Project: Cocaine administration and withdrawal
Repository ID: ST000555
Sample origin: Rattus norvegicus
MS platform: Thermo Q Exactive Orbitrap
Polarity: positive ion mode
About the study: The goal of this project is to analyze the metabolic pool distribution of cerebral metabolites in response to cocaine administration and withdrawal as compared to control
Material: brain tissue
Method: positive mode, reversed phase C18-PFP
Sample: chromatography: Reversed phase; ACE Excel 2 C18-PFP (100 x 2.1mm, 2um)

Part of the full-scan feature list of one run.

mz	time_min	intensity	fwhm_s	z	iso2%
319.3	3.19	9.5e4	2	1	-
263.3	3.19	6.8e4	2	-	-
961.2	3.19	5.5e4	3	-	-
209.1	3.19	3.2e4	28	-	-
583.3	3.20	1.0e5	3	-	-
751.4	3.20	4.3e4	6	-	-
232.1	3.20	4.0e4	5	-	-
361.2	3.20	3.6e4	2	-	-
642.7	3.20	3.6e4	4	-	-
947.5	3.20	3.5e4	4	-	-
592.4	3.20	3.3e4	3	-	-
174.2	3.20	1.1e5	3	-	-
816.1	3.20	9.9e4	3	-	-
713.0	3.20	7.8e4	3	-	-
839.7	3.20	6.8e4	3	-	-
730.6	3.20	3.7e4	5	-	-
760.3	3.20	3.6e4	3	-	-
834.6	3.20	3.5e4	8	-	-
794.8	3.20	3.5e4	2	-	-
362.2	3.20	3.5e4	3	-	-
908.2	3.20	3.4e4	4	-	-
785.4	3.21	1.2e5	2	1	-
901.4	3.21	1.1e5	2	-	-
915.2	3.21	4.8e4	2	1	-
712.6	3.21	4.5e4	3	-	-
731.7	3.21	4.2e4	3	-	-
926.2	3.21	4.1e4	3	-	-
788.5	3.21	4.0e4	3	-	-
907.5	3.21	4.0e4	5	-	-
588.6	3.21	3.8e4	3	-	-
756.0	3.21	3.8e4	5	1	-
761.3	3.21	3.6e4	7	-	-
793.1	3.21	3.5e4	4	-	-
697.9	3.22	1.0e5	3	-	-
587.7	3.22	4.7e4	3	-	-
816.7	3.22	4.2e4	3	-	-
604.4	3.22	3.9e4	4	-	-
764.4	3.22	3.5e4	7	-	-
734.9	3.22	3.4e4	5	-	-
904.9	3.22	3.4e4	4	-	-
904.2	3.22	3.3e4	6	-	-
912.7	3.22	3.3e4	8	-	-
706.1	3.22	1.2e5	2	-	-
698.6	3.22	6.7e4	3	1	-
938.9	3.22	6.5e4	2	1	-
723.6	3.22	4.5e4	3	-	-
495.3	3.22	3.9e4	2	-	-
496.2	3.22	3.9e4	2	-	-
710.6	3.22	3.6e4	3	-	-
817.2	3.22	3.4e4	3	-	-
720.5	3.23	5.0e4	2	-	-
923.6	3.23	4.6e4	2	-	-
969.5	3.23	3.6e4	9	-	-
897.9	3.24	1.5e5	4	-	-
718.5	3.24	1.0e5	3	-	-
911.6	3.24	5.4e4	5	-	-
316.2	3.24	4.4e4	2	-	-
678.3	3.24	4.0e4	3	-	-
207.0	3.24	3.8e4	14	-	-
710.1	3.24	3.7e4	3	-	-
206.1	3.24	1.2e5	2	-	-
892.7	3.24	1.1e5	3	-	-
714.4	3.24	6.3e4	3	-	-
315.2	3.24	6.2e4	2	-	-
761.9	3.24	5.1e4	2	-	-
638.4	3.24	3.9e4	3	-	-
513.9	3.24	3.7e4	3	-	-
550.3	3.24	3.7e4	2	-	-
705.5	3.24	3.2e4	6	-	-
791.3	3.25	1.2e5	2	-	-
633.0	3.25	1.1e5	3	-	-
893.4	3.25	6.5e4	3	-	-
746.2	3.25	6.1e4	3	-	-
723.3	3.25	5.7e4	4	-	-
633.7	3.25	4.0e4	3	-	-
177.1	3.25	4.0e4	17	-	-
840.2	3.25	3.9e4	5	-	-
813.3	3.25	3.8e4	2	1	-
758.4	3.25	3.3e4	5	-	-
194.1	3.26	8.3e4	2	-	-
777.6	3.26	3.4e4	2	-	-
860.5	3.26	1.4e5	3	-	-
688.8	3.26	1.1e5	2	-	-
835.4	3.26	4.3e4	1	-	-
193.2	3.26	4.1e4	3	-	-
912.0	3.26	3.9e4	5	-	-
192.1	3.27	1.5e5	2	-	-
752.8	3.27	1.4e5	5	-	-
861.0	3.27	7.2e4	3	1	-
903.1	3.27	7.1e4	5	-	-
248.1	3.27	6.3e4	2	-	-
748.1	3.27	5.1e4	2	1	-
247.3	3.27	4.2e4	3	-	-
299.2	3.27	4.1e4	3	-	-
141.2	3.27	3.9e4	33	-	-
865.9	3.28	3.8e4	4	-	-
731.1	3.29	9.4e4	3	-	-
901.1	3.29	9.1e4	3	-	-
866.3	3.29	3.7e4	3	-	-
871.7	3.29	3.4e4	3	-	-
894.1	3.29	3.2e4	6	-	-
621.5	3.29	9.7e4	2	-	-
732.6	3.29	7.7e4	4	-	-
262.1	3.29	7.4e4	2	-	-
303.3	3.29	6.3e4	2	-	-
733.3	3.29	5.2e4	2	-	-
939.5	3.29	3.5e4	4	-	-
638.7	3.30	1.0e5	2	-	-
218.2	3.30	9.0e4	2	-	-
744.2	3.30	9.0e4	2	-	-
621.8	3.30	7.8e4	4	-	-
880.1	3.30	4.0e4	4	-	-
798.1	3.31	1.5e5	2	1	-
832.0	3.31	5.1e4	2	1	-
768.8	3.31	6.2e4	2	1	-
761.9	3.31	6.1e4	2	-	-
918.0	3.31	4.4e4	4	1	-
462.4	3.31	3.5e4	3	-	-
463.4	3.31	3.4e4	2	-	-
769.2	3.32	1.1e5	3	1	-
278.1	3.32	5.1e4	2	-	-
727.3	3.32	3.8e4	2	-	-
880.7	3.32	3.3e4	8	-	-
748.5	3.32	3.3e4	4	-	-
782.3	3.33	1.1e5	2	-	-
197.0	3.33	9.6e4	5	-	-
214.0	3.33	6.4e4	5	-	-
913.8	3.33	6.3e4	2	1	-
280.2	3.33	4.9e4	2	-	-
783.1	3.33	9.9e4	3	-	-
818.6	3.33	5.3e4	3	-	-
813.2	3.33	3.6e4	3	-	-
350.2	3.33	3.2e4	2	-	-
897.4	3.34	3.3e4	5	-	-
96.1	3.35	1.2e5	3	-	-
924.6	3.35	1.0e5	2	1	-
707.3	3.35	6.9e4	2	-	-
795.1	3.35	5.2e4	4	-	-
594.3	3.35	3.5e4	3	-	-
317.2	3.35	3.4e4	2	-	-
343.2	3.35	3.2e4	3	-	-
838.7	3.35	6.2e4	3	1	-
702.9	3.35	5.6e4	4	-	-
175.1	3.35	3.9e4	20	-	-
897.0	3.35	3.2e4	5	-	-
378.1	3.35	3.2e4	2	-	-
803.5	3.36	6.8e4	1	-	-
702.6	3.36	5.2e4	3	-	-
896.5	3.37	8.6e4	3	-	-
645.1	3.37	7.6e4	2	-	-
948.4	3.37	7.1e4	2	1	30
187.0	3.37	5.4e4	31	-	-
804.1	3.37	4.8e4	3	-	-
837.4	3.38	1.1e5	3	-	-
895.8	3.38	6.4e4	3	-	-
859.8	3.38	5.6e4	2	-	-
756.8	3.38	3.5e4	2	-	-
837.2	3.38	7.3e4	3	1	-
777.9	3.38	4.6e4	2	-	-
292.2	3.38	3.2e4	2	-	-
184.2	3.39	1.1e5	2	-	-
791.1	3.39	6.3e4	2	-	-
874.6	3.39	5.3e4	2	-	-
244.2	3.39	5.2e4	2	-	-
563.1	3.40	4.4e4	2	1	-
971.9	3.40	3.5e4	4	-	-
263.9	3.40	1.1e5	2	1	-
377.2	3.40	6.6e4	2	-	-
945.0	3.40	4.4e4	5	-	-
983.4	3.40	3.8e4	2	-	-
898.0	3.40	3.6e4	2	-	-
473.9	3.40	3.4e4	4	-	-
355.1	3.40	3.4e4	4	-	-
881.8	3.41	1.1e5	3	-	-
221.1	3.41	5.5e4	2	-	-
372.2	3.41	4.3e4	2	-	-
277.2	3.41	3.7e4	2	-	-
739.6	3.41	3.6e4	2	-	-
263.3	3.41	3.6e4	3	-	-
213.1	3.42	4.2e4	4	-	-
923.7	3.42	3.6e4	3	-	-
469.2	3.42	5.6e4	3	-	-
258.1	3.42	4.5e4	4	-	-
923.1	3.42	4.0e4	3	-	-
328.2	3.42	4.0e4	2	-	-
208.2	3.43	7.5e4	2	-	-
225.1	3.43	3.3e4	2	-	-
870.8	3.44	6.2e4	2	-	-
622.2	3.44	4.1e4	2	-	-
719.7	3.44	3.2e4	3	-	-
336.0	3.45	8.1e4	2	-	-
870.4	3.45	8.0e4	4	-	-
725.5	3.45	6.7e4	5	-	-
326.6	3.45	5.1e4	2	-	-
891.9	3.45	3.7e4	4	-	-
130.2	3.46	1.5e5	2	-	-
166.2	3.46	1.4e5	3	-	-
447.0	3.46	9.2e4	3	-	-
95.6	3.46	7.6e4	10	-	-
448.9	3.46	1.3e5	3	-	-
310.0	3.46	7.3e4	2	-	-
604.9	3.46	7.3e4	4	-	-
426.2	3.46	5.3e4	2	-	-
330.6	3.46	5.0e4	3	-	-
734.8	3.46	4.9e4	3	-	-
416.2	3.46	4.6e4	3	-	-
689.5	3.46	4.5e4	2	-	-
607.8	3.46	3.6e4	3	-	-
616.0	3.46	3.4e4	3	1	-
829.6	3.46	3.3e4	7	-	-
806.7	3.46	3.3e4	2	-	-
821.4	3.46	3.3e4	3	-	-
767.2	3.47	1.4e5	2	-	-
134.3	3.47	1.3e5	3	-	-
603.1	3.47	1.3e5	3	-	-
312.0	3.47	1.2e5	2	-	-
378.7	3.47	1.2e5	2	-	-
449.8	3.47	1.1e5	2	1	-
269.3	3.47	8.7e4	3	-	-
850.8	3.47	8.5e4	2	-	-
313.1	3.47	8.0e4	3	-	-
578.9	3.47	7.1e4	2	-	-
683.6	3.47	6.2e4	3	1	-
331.1	3.47	6.0e4	3	-	-
436.9	3.47	5.7e4	2	-	-
314.2	3.47	5.4e4	4	-	-
605.9	3.47	5.4e4	2	-	-
415.2	3.47	5.3e4	3	-	-
726.3	3.47	5.1e4	4	1	-
981.9	3.47	5.1e4	3	-	-
593.2	3.47	5.0e4	3	-	-
758.4	3.47	4.7e4	4	-	-
716.1	3.47	4.4e4	3	-	-
417.2	3.47	4.4e4	4	-	-
580.1	3.47	4.4e4	2	-	-
358.4	3.47	4.1e4	2	-	-
998.6	3.47	3.9e4	2	-	-
759.3	3.47	3.7e4	4	-	-
876.1	3.47	3.6e4	3	-	-
655.3	3.47	3.6e4	3	-	-
741.7	3.47	3.6e4	2	-	-
137.2	3.47	3.4e4	6	-	-
764.9	3.47	3.4e4	4	-	-
564.2	3.47	3.3e4	2	-	-
437.8	3.47	3.3e4	2	-	-
330.0	3.47	3.3e4	6	-	-
927.8	3.47	3.2e4	5	-	-
730.4	3.47	3.2e4	2	-	-
136.2	3.48	1.4e5	3	-	-
238.1	3.48	1.4e5	2	1	20
179.3	3.48	1.2e5	3	-	-
423.2	3.48	1.2e5	2	-	-
202.2	3.48	1.2e5	3	-	-
152.2	3.48	1.1e5	3	-	-
746.7	3.48	7.1e4	3	-	-
241.1	3.48	7.1e4	3	-	-
771.9	3.48	7.1e4	4	-	-
425.2	3.48	7.0e4	3	-	-
298.0	3.48	6.8e4	3	-	-
103.2	3.48	6.8e4	114	-	-
682.5	3.48	6.4e4	2	-	-
445.1	3.48	6.0e4	4	-	-
424.2	3.48	6.0e4	3	-	-
919.5	3.48	5.6e4	4	-	-
657.4	3.48	5.3e4	3	-	-
268.9	3.48	5.0e4	3	-	-
468.5	3.48	4.7e4	3	-	-
632.3	3.48	4.7e4	3	-	-
311.1	3.48	4.7e4	3	-	-
775.5	3.48	4.2e4	2	-	-
316.1	3.48	4.1e4	2	-	-
930.9	3.48	4.0e4	4	-	-
818.3	3.48	4.0e4	2	-	-
581.1	3.48	3.8e4	3	-	-
256.1	3.48	3.6e4	3	-	-
296.2	3.48	3.4e4	4	-	-
254.3	3.48	3.4e4	2	-	-
608.8	3.48	3.2e4	3	-	-
96.0	3.48	1.2e5	7	-	-
445.9	3.48	1.0e5	3	-	-
255.1	3.48	1.0e5	2	-	-
448.0	3.48	1.0e5	3	-	-
315.0	3.48	7.7e4	4	-	-
427.2	3.48	7.2e4	3	-	-
359.3	3.48	7.2e4	3	-	-
882.6	3.48	6.5e4	3	-	-
767.9	3.48	5.8e4	3	-	-
658.2	3.48	5.4e4	3	-	-
215.1	3.48	5.4e4	3	-	-
861.0	3.48	4.3e4	4	-	-
611.0	3.48	4.2e4	3	-	-
862.1	3.48	4.1e4	4	-	-
686.9	3.48	3.8e4	3	-	-
610.4	3.48	3.7e4	4	-	-
749.3	3.48	3.6e4	4	-	-
607.2	3.49	1.1e5	5	-	-
250.1	3.49	7.3e4	2	-	-
784.9	3.49	6.9e4	3	1	-
669.5	3.49	6.3e4	2	-	-
896.3	3.49	5.8e4	3	-	-
117.2	3.49	5.1e4	4	-	-
746.4	3.49	4.6e4	3	-	-
889.2	3.49	3.9e4	2	1	-
319.3	3.49	3.5e4	3	-	-
939.2	3.49	3.5e4	3	-	-
962.2	3.49	3.2e4	2	-	-
840.1	3.49	3.2e4	4	-	-
588.5	3.50	1.1e5	3	-	-
920.9	3.50	7.2e4	2	-	-
289.1	3.50	6.7e4	3	-	-
885.0	3.50	4.6e4	1	-	-
872.1	3.50	4.1e4	3	-	-
260.1	3.50	8.6e4	2	-	-
214.0	3.50	5.1e4	4	-	-
690.8	3.50	3.9e4	3	1	-
350.3	3.51	3.7e4	2	-	-
349.1	3.52	3.3e4	4	-	-
851.5	3.52	5.6e4	3	-	-
859.3	3.52	4.6e4	2	-	-
188.1	3.52	3.7e4	6	-	-
700.3	3.52	3.4e4	2	-	-
219.1	3.52	3.3e4	7	-	-
696.4	3.53	9.7e4	2	1	-
348.8	3.53	7.0e4	2	-	-
685.7	3.53	3.8e4	3	-	-
943.1	3.53	3.4e4	1	-	-
218.1	3.54	8.2e4	6	-	-
631.2	3.54	5.0e4	2	-	-
817.9	3.54	3.2e4	2	-	-
390.3	3.54	1.0e5	2	1	18
187.0	3.54	6.3e4	13	-	-
416.3	3.54	5.4e4	2	-	-
902.8	3.54	4.3e4	2	1	-
972.1	3.54	3.4e4	4	-	-
970.7	3.55	4.4e4	4	1	-
209.0	3.55	4.3e4	8	-	-
261.2	3.55	4.2e4	2	-	-
399.3	3.55	3.4e4	3	-	-
208.1	3.56	4.6e4	3	-	-
204.2	3.57	1.3e5	3	-	-
372.3	3.57	5.5e4	3	-	-
224.1	3.57	3.8e4	11	-	-
347.3	3.57	3.2e4	2	-	-
306.2	3.58	7.8e4	2	1	14
343.2	3.58	7.4e4	2	-	-
842.4	3.58	6.8e4	3	-	-
344.2	3.58	4.7e4	2	-	-
969.9	3.58	4.1e4	5	-	-
848.1	3.58	4.1e4	2	1	-
304.2	3.58	3.7e4	3	-	-
207.0	3.58	3.2e4	8	-	-
329.3	3.59	4.7e4	6	-	-
832.3	3.59	4.5e4	2	1	-
370.9	3.60	9.8e4	2	-	-
688.6	3.60	7.8e4	3	-	-
740.4	3.60	6.5e4	2	-	-
362.3	3.60	4.1e4	3	-	-
892.6	3.60	3.8e4	4	1	-
926.1	3.60	3.6e4	4	-	-
878.6	3.60	3.2e4	4	-	-
853.4	3.61	1.5e5	3	1	-
893.1	3.61	5.4e4	3	1	-
913.3	3.61	4.5e4	3	-	-
868.9	3.61	3.6e4	5	-	-
438.3	3.61	3.4e4	2	-	-
745.7	3.61	1.2e5	3	-	-
905.4	3.61	1.1e5	2	1	25
913.8	3.61	1.1e5	3	1	20
920.6	3.61	1.1e5	3	1	16
853.0	3.61	1.0e5	3	1	-
828.9	3.61	9.6e4	3	-	-
897.1	3.61	6.1e4	4	-	-
377.2	3.61	4.6e4	2	-	-
935.6	3.61	4.1e4	2	-	-
760.4	3.61	3.8e4	3	1	-
993.8	3.61	3.7e4	5	1	-
928.2	3.61	3.6e4	2	-	-
916.5	3.61	3.5e4	2	-	-
518.3	3.61	3.2e4	2	-	-
921.0	3.62	1.3e5	3	1	20
914.1	3.62	1.2e5	3	-	-
813.1	3.62	7.3e4	3	1	-
920.2	3.62	6.3e4	4	-	-
824.2	3.62	5.6e4	3	1	-
951.8	3.62	4.9e4	3	-	-
95.4	3.62	4.8e4	5	-	-
928.7	3.62	3.3e4	2	1	-
892.0	3.63	8.7e4	2	-	-
745.4	3.63	6.3e4	4	1	-
973.4	3.63	4.3e4	3	-	-
843.9	3.63	4.0e4	3	1	-
946.3	3.63	3.3e4	2	-	-
974.0	3.63	3.2e4	3	-	-
812.6	3.63	5.0e4	2	-	-
273.2	3.63	4.1e4	5	-	-
818.2	3.64	6.8e4	3	1	-
817.5	3.64	6.7e4	3	-	-
394.2	3.65	4.6e4	2	-	-
212.2	3.65	3.7e4	6	-	-
635.6	3.65	3.2e4	2	-	-
